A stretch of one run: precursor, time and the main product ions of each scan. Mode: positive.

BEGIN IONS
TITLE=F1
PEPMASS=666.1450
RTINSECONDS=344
100.086 50
108.081 100
117.083 99
133.084 47
154.073 50
155.071 51
175.131 99
195.103 44
232.115 42
233.173 83
256.162 51
293.207 48
337.105 84
338.104 45
351.128 57
365.134 44
380.241 58
663.463 73
END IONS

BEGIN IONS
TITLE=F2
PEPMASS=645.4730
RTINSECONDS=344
87.039 26
99.075 56
108.081 74
115.071 25
117.087 100
137.102 74
157.119 19
166.126 29
175.130 96
176.134 19
195.148 18
233.174 52
234.174 16
262.197 17
291.217 29
337.103 38
367.269 17
425.310 20
END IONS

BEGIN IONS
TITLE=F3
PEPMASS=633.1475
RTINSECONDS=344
108.095 2
115.071 4
223.057 4
225.060 3
278.994 2
287.023 2
299.068 2
300.060 4
301.061 3
337.115 4
355.071 3
356.075 3
358.061 2
361.025 2
372.097 3
373.100 4
447.125 4
633.151 100
END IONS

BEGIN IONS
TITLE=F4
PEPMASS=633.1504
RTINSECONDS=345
149.049 2
167.055 2
215.140 2
223.060 2
225.055 5
297.122 2
299.080 2
355.072 2
356.066 3
357.062 11
358.066 4
371.102 5
372.092 3
373.102 6
374.102 4
429.091 2
447.125 3
633.151 100
END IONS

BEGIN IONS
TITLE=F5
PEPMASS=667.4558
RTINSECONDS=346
81.024 4
99.074 6
108.081 7
117.085 9
137.102 6
175.130 6
213.784 3
247.829 4
271.161 3
325.215 3
337.101 5
380.244 3
438.787 3
505.347 4
525.372 4
563.372 3
665.799 4
667.454 100
END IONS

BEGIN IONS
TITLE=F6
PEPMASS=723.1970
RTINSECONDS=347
75.037 12
87.037 17
89.053 14
99.073 21
108.081 48
115.071 32
117.086 100
137.103 27
157.122 11
159.142 15
166.122 28
175.129 31
233.171 69
291.216 17
329.929 14
337.110 14
667.456 22
667.786 18
END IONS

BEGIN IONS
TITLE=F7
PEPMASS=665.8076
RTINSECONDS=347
117.084 77
155.072 50
157.122 100
181.092 67
186.121 66
233.172 56
305.870 65
337.110 87
363.904 56
365.138 70
371.242 48
436.777 51
495.260 62
505.322 62
536.585 45
622.418 48
639.584 45
663.454 57
END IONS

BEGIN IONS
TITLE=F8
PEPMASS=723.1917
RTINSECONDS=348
101.091 44
108.080 34
117.086 61
137.105 53
157.117 23
158.121 15
166.125 41
175.129 80
176.128 22
195.147 17
196.144 13
233.173 100
291.213 53
292.222 14
349.258 18
667.449 13
667.793 16
668.126 17
END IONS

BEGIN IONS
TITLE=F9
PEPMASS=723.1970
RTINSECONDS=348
87.041 19
99.075 15
101.089 20
108.080 45
115.070 43
117.085 74
137.104 78
166.123 68
175.131 100
195.149 16
204.152 24
233.174 36
234.174 14
337.103 22
349.255 23
483.354 18
541.404 15
719.620 14
END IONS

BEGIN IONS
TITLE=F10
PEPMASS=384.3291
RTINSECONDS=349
123.074 4
127.071 4
149.054 6
151.066 4
189.107 6
262.106 6
272.059 4
277.140 5
314.955 4
324.310 4
325.328 5
338.345 16
382.122 4
382.155 4
382.272 4
384.327 100
END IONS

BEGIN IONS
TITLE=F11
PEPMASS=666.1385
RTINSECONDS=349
87.034 45
99.073 59
117.085 100
133.084 43
175.132 97
186.118 54
203.089 48
233.178 41
247.826 58
248.162 46
305.882 47
409.265 55
467.305 38
495.322 49
582.756 39
643.577 55
663.459 45
666.131 56
END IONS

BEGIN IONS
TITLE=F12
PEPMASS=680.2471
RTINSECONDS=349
337.105 51
338.108 13
365.135 100
366.139 25
367.146 3
END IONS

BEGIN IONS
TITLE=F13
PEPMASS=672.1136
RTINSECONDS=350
108.079 12
137.106 7
157.118 7
175.131 22
195.152 9
209.028 7
238.146 6
262.191 7
283.267 9
291.218 13
313.198 8
455.285 7
590.064 7
668.125 35
668.456 100
668.792 32
669.120 6
672.105 9
END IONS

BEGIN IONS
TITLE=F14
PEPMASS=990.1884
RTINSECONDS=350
117.087 2
157.108 1
161.109 1
234.177 1
337.112 1
366.154 1
623.305 1
680.470 1
735.491 1
737.511 1
795.550 2
911.610 1
979.186 1
987.214 6
987.711 6
988.215 6
988.556 1
990.189 100
END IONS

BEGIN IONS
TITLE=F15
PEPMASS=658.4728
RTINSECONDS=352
117.085 38
175.131 49
186.121 47
215.141 40
267.176 54
273.182 47
302.208 65
313.198 46
351.223 36
409.258 72
438.286 100
438.793 97
447.296 58
467.309 82
467.811 36
496.328 67
525.352 36
554.367 68
END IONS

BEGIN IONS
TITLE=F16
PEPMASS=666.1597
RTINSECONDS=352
108.079 71
115.069 30
117.085 100
157.110 28
175.129 62
186.121 37
193.771 36
195.146 42
232.111 36
233.172 72
267.847 29
289.198 28
317.889 28
337.096 48
380.749 34
443.254 35
644.605 30
663.452 46
END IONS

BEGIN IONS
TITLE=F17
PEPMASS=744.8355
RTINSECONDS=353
99.074 78
115.070 100
157.118 54
175.131 54
222.143 50
227.123 53
239.104 42
273.179 76
279.202 46
281.243 49
323.184 45
331.651 44
356.078 41
541.377 45
561.514 53
563.356 64
741.585 72
741.606 79
END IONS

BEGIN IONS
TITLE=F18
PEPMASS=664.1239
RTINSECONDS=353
101.089 78
108.082 85
117.087 83
157.114 63
175.131 99
186.120 74
215.145 57
233.174 97
273.187 74
286.855 81
380.247 65
389.253 67
409.262 58
409.763 62
438.790 90
447.290 57
496.328 100
525.350 60
END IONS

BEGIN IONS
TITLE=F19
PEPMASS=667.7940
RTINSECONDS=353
87.034 3
108.079 5
115.072 8
117.088 7
118.090 3
175.128 5
186.120 5
215.145 4
232.109 4
233.167 5
291.152 3
496.337 3
564.399 3
664.756 3
665.430 5
665.454 5
665.522 5
667.786 100
END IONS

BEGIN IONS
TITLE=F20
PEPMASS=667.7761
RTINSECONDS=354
99.075 30
101.090 35
108.080 32
115.073 37
117.086 65
137.103 30
155.072 31
175.132 100
204.149 34
233.173 57
233.807 27
247.828 40
292.216 29
437.777 29
664.441 29
665.429 28
665.540 61
665.797 31
END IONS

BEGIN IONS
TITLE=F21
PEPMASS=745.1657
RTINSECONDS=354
117.084 75
123.116 75
176.089 55
188.102 53
193.776 58
215.136 62
245.167 55
291.211 72
365.142 100
380.235 55
409.080 53
447.318 72
584.760 62
611.503 73
739.850 58
741.568 63
742.606 55
743.615 63
END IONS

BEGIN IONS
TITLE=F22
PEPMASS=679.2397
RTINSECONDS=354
337.104 34
338.107 10
365.135 100
366.139 26
367.137 4
END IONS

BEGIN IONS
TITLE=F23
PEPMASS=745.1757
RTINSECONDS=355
155.089 6
175.131 11
197.205 7
210.114 7
232.157 6
281.202 6
313.202 8
337.096 22
349.257 7
367.907 8
407.267 8
407.306 7
481.826 7
619.900 6
716.106 6
741.589 10
743.207 10
745.181 100
END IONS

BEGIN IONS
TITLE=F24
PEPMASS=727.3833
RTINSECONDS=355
87.037 62
99.075 64
108.086 21
115.070 43
117.087 100
157.116 38
166.124 42
175.132 70
186.120 48
215.148 25
233.171 43
234.173 22
235.157 36
279.198 25
337.104 68
447.307 30
505.339 30
667.789 24
END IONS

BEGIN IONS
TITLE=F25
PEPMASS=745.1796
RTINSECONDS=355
108.081 9
115.076 4
175.133 8
205.139 5
292.222 5
337.103 11
389.254 5
391.970 5
433.848 5
438.285 7
473.776 5
511.311 5
669.957 6
678.207 7
679.460 6
737.858 9
743.521 7
745.181 100
END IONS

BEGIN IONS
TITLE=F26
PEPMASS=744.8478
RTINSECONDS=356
108.082 9
117.085 13
145.105 7
157.118 14
175.127 11
186.118 6
211.108 8
233.173 12
267.058 6
267.176 6
337.106 11
429.094 10
505.327 7
575.477 9
677.135 6
741.594 11
741.898 6
744.847 100
END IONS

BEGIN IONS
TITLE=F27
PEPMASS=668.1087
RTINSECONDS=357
87.043 36
108.083 54
115.074 27
117.085 42
157.118 56
166.130 35
175.131 100
195.139 27
204.154 30
215.141 34
224.173 28
233.176 43
313.204 29
337.106 36
380.246 26
409.262 29
496.829 28
665.530 58
END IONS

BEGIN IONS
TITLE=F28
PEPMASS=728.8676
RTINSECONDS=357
101.090 18
108.082 15
117.087 100
137.106 21
166.126 27
175.132 47
177.122 17
195.146 28
215.150 24
233.173 46
262.198 17
331.233 21
337.103 19
389.252 26
447.295 19
505.338 15
563.376 28
679.448 26
END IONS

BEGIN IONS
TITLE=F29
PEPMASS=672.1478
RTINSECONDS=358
115.070 13
117.087 14
137.104 15
166.130 16
175.131 14
186.122 23
203.088 12
204.153 17
233.167 13
244.158 16
337.102 28
338.106 12
371.256 13
448.295 12
668.464 100
668.689 12
668.785 38
669.460 12
END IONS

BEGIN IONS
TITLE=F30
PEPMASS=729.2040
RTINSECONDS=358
99.075 45
108.082 60
115.069 32
117.086 42
137.102 89
157.120 29
166.126 37
175.129 100
176.788 38
195.146 31
215.148 36
224.166 32
233.174 62
254.179 40
262.194 28
389.251 28
487.331 23
679.462 42
END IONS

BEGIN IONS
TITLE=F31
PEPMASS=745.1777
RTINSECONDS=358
115.070 5
117.088 5
166.124 8
175.129 19
204.150 7
224.168 5
233.174 15
291.208 7
328.171 6
337.104 10
380.250 6
445.273 7
467.299 7
554.361 5
563.372 9
742.604 14
743.570 5
745.175 100
END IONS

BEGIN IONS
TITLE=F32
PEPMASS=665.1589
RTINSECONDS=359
87.039 57
108.080 48
115.074 54
117.085 100
166.125 34
175.126 31
196.136 26
233.175 93
244.158 29
267.179 29
313.196 39
319.189 28
322.724 32
438.291 39
541.402 31
607.385 44
663.470 32
663.544 32
END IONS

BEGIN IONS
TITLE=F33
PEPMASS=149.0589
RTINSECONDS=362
148.090 11
149.055 100
149.101 24
END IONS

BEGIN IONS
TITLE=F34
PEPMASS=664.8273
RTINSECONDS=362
99.076 13
108.082 25
115.072 17
117.085 100
137.101 24
159.132 13
166.126 21
175.132 25
195.145 13
233.172 15
262.194 9
291.219 19
349.242 8
380.250 10
426.303 10
495.263 9
607.388 11
639.815 9
END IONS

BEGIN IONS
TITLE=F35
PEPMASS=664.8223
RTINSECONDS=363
87.038 23
108.083 30
115.071 17
117.086 72
137.103 70
157.119 14
166.126 36
175.130 100
233.178 61
291.215 19
309.235 14
337.102 33
355.071 21
359.026 29
407.301 15
429.088 61
430.094 14
483.364 14
END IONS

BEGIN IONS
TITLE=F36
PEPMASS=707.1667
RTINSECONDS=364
157.097 6
223.060 6
297.079 5
299.083 6
337.105 5
355.063 5
356.068 6
357.067 7
358.072 6
365.135 100
366.140 21
367.149 6
371.095 10
372.098 8
373.094 11
431.092 5
447.115 6
707.168 97
END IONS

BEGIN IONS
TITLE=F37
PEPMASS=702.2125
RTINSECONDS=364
223.063 53
267.000 26
297.088 28
299.059 44
337.105 21
342.025 18
355.069 83
356.071 34
360.028 44
365.135 100
371.094 63
372.105 27
374.096 18
429.084 31
431.089 31
445.115 53
446.119 40
447.113 21
END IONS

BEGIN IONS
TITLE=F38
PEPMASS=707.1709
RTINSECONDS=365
233.172 5
281.041 3
285.008 5
289.016 3
298.070 4
306.114 3
337.095 3
356.053 4
365.135 100
366.137 27
367.132 4
372.106 5
373.097 3
445.119 3
447.115 3
512.343 3
587.990 3
707.171 26
END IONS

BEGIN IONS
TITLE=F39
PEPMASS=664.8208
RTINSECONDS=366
99.073 14
108.081 79
115.071 40
117.087 80
137.102 43
157.119 17
166.127 29
175.130 100
176.134 12
195.148 16
204.150 25
231.159 14
233.173 64
262.194 13
267.176 12
291.216 22
349.253 16
355.072 20
END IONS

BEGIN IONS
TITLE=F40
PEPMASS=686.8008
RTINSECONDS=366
108.079 16
117.086 8
166.114 7
175.133 18
193.770 7
233.110 10
233.175 13
266.998 13
267.163 10
337.101 7
355.065 10
357.203 9
371.099 15
429.092 10
438.318 8
531.851 7
679.470 9
686.801 100
END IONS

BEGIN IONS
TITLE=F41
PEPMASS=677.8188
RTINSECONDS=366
108.077 2
117.089 3
166.123 2
186.118 2
233.174 3
337.105 54
338.107 7
339.109 3
365.134 100
366.138 27
367.141 3
429.783 3
437.274 2
467.305 2
525.351 3
END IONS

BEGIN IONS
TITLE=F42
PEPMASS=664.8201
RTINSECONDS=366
87.038 16
99.074 26
101.092 14
108.082 50
115.072 29
117.086 100
137.103 31
157.120 13
166.125 52
175.130 92
195.144 27
204.152 26
233.174 49
291.216 20
349.261 10
425.324 10
426.313 10
541.403 10
END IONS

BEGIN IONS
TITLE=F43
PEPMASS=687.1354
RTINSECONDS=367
101.092 8
115.073 11
117.084 7
157.116 6
175.132 11
176.132 6
215.156 6
233.175 20
254.192 6
255.168 6
267.209 5
329.197 6
337.102 14
349.254 5
438.777 7
449.305 6
685.433 7
687.135 100
END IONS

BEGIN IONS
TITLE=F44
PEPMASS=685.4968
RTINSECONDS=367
87.036 100
100.068 73
117.086 75
137.095 73
157.109 100
213.110 77
217.885 75
248.050 82
337.103 89
357.211 70
364.250 70
365.136 86
369.148 75
413.746 77
437.286 84
468.812 86
554.884 82
677.636 75
END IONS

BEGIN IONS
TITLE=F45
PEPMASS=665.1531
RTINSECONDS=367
87.038 29
99.076 20
101.091 22
108.080 30
115.070 31
117.085 100
137.103 40
157.119 15
166.124 31
173.117 11
175.130 90
176.135 14
195.145 7
204.157 14
233.175 55
262.197 10
291.215 13
663.469 9
END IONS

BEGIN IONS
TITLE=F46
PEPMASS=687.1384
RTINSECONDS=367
101.089 6
108.080 20
117.087 8
175.086 5
175.129 6
215.145 6
232.115 10
233.174 7
237.122 5
286.859 5
290.144 9
291.221 10
309.230 8
337.106 11
386.718 5
561.385 6
604.909 5
687.137 100
END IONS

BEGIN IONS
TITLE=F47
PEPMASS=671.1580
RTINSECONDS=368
99.073 46
108.079 36
115.071 33
117.087 100
137.102 61
157.121 27
166.124 62
175.132 35
186.119 27
215.147 36
224.169 30
233.171 59
447.287 32
563.382 43
621.420 29
667.459 47
667.784 59
668.122 39
END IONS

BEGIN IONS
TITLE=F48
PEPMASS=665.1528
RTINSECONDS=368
79.058 18
87.039 19
99.074 22
108.081 54
115.071 25
117.086 100
137.102 35
157.116 10
166.125 30
175.129 95
176.135 15
204.150 11
224.172 10
231.162 9
233.172 39
291.212 24
425.313 11
599.435 10
END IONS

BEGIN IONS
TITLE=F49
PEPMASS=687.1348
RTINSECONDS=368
115.071 10
117.086 7
175.128 9
233.175 17
337.102 15
337.133 6
338.096 6
347.244 6
365.161 8
389.243 9
427.296 8
438.276 8
592.641 6
621.432 7
663.055 6
679.471 8
685.163 8
687.133 100
END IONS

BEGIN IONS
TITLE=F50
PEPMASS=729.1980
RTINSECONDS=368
101.091 39
108.083 60
117.086 79
137.103 63
157.120 42
166.123 52
175.131 100
186.122 67
195.150 37
195.799 32
215.146 57
224.169 39
233.172 78
244.166 48
291.219 52
447.289 48
505.332 43
621.415 51
END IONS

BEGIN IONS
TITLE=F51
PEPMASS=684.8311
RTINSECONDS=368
101.090 46
108.082 26
117.085 67
132.987 26
175.087 27
213.790 26
291.221 35
331.235 28
337.108 55
339.234 28
351.229 35
366.142 100
367.146 90
371.251 28
447.298 31
467.803 32
603.109 32
620.693 28
END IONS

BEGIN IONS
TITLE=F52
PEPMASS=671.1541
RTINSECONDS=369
81.024 28
87.037 19
99.074 23
108.081 65
115.069 20
117.086 100
137.102 29
157.119 33
166.124 55
175.130 65
186.124 22
195.145 19
215.152 34
233.175 36
447.293 25
505.334 23
563.378 19
667.786 22
END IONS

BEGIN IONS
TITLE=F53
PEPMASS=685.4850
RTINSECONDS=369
99.075 92
108.073 35
117.087 75
118.090 37
175.128 54
186.117 49
233.173 100
233.800 33
235.150 31
337.102 60
342.908 36
366.138 41
367.142 96
618.006 34
637.883 42
679.474 60
682.480 30
683.671 32
END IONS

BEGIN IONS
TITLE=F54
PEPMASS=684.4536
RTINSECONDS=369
108.084 66
117.084 100
155.072 24
166.127 52
175.130 60
204.150 25
233.185 27
273.184 34
337.107 71
365.131 73
366.140 83
367.146 64
448.288 26
467.305 32
579.879 24
662.954 25
679.807 28
680.505 24
END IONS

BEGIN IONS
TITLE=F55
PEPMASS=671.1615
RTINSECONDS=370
99.074 26
108.080 76
115.067 30
117.086 100
137.105 52
166.124 36
175.130 91
195.149 48
195.799 30
215.154 42
224.167 45
233.172 60
291.215 27
389.252 31
447.292 42
563.370 29
667.453 25
668.121 35
END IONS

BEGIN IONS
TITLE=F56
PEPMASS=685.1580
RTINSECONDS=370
108.083 75
117.087 55
137.104 49
157.118 100
166.125 63
175.135 45
196.130 38
215.147 65
233.186 42
245.163 45
247.832 36
267.172 51
271.191 41
319.666 36
337.101 91
367.136 43
425.304 42
464.548 40
END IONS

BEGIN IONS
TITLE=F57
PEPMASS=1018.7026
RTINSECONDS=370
218.096 6
331.226 8
337.105 8
349.278 6
365.135 6
447.288 7
514.304 6
530.463 5
769.443 6
849.714 7
917.988 9
969.222 7
969.671 8
1004.309 6
1007.731 7
1016.268 8
1016.749 18
1018.705 100
END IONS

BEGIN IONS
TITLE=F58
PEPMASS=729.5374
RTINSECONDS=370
99.074 68
108.081 81
115.072 100
117.086 94
137.104 60
157.109 27
166.124 41
175.131 77
186.119 28
195.147 55
215.143 50
233.173 73
244.165 31
273.186 28
331.226 29
337.102 26
447.296 37
505.332 28
END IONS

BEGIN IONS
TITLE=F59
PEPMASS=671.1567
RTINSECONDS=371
81.024 26
87.038 22
99.076 21
101.089 24
108.080 54
117.086 100
137.103 77
157.118 41
166.124 63
175.129 60
186.121 51
195.147 56
215.149 33
233.171 48
291.215 27
447.294 36
505.335 20
667.455 22
END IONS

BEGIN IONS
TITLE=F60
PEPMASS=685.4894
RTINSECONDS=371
101.090 37
117.086 100
157.121 58
166.129 37
167.132 37
174.069 71
175.085 46
175.133 57
188.135 37
232.115 65
233.172 60
290.151 41
337.108 80
365.129 72
366.133 55
467.307 42
525.850 36
648.258 40
END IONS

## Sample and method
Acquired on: maXis
Run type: blank
Study: DrugMetabolism
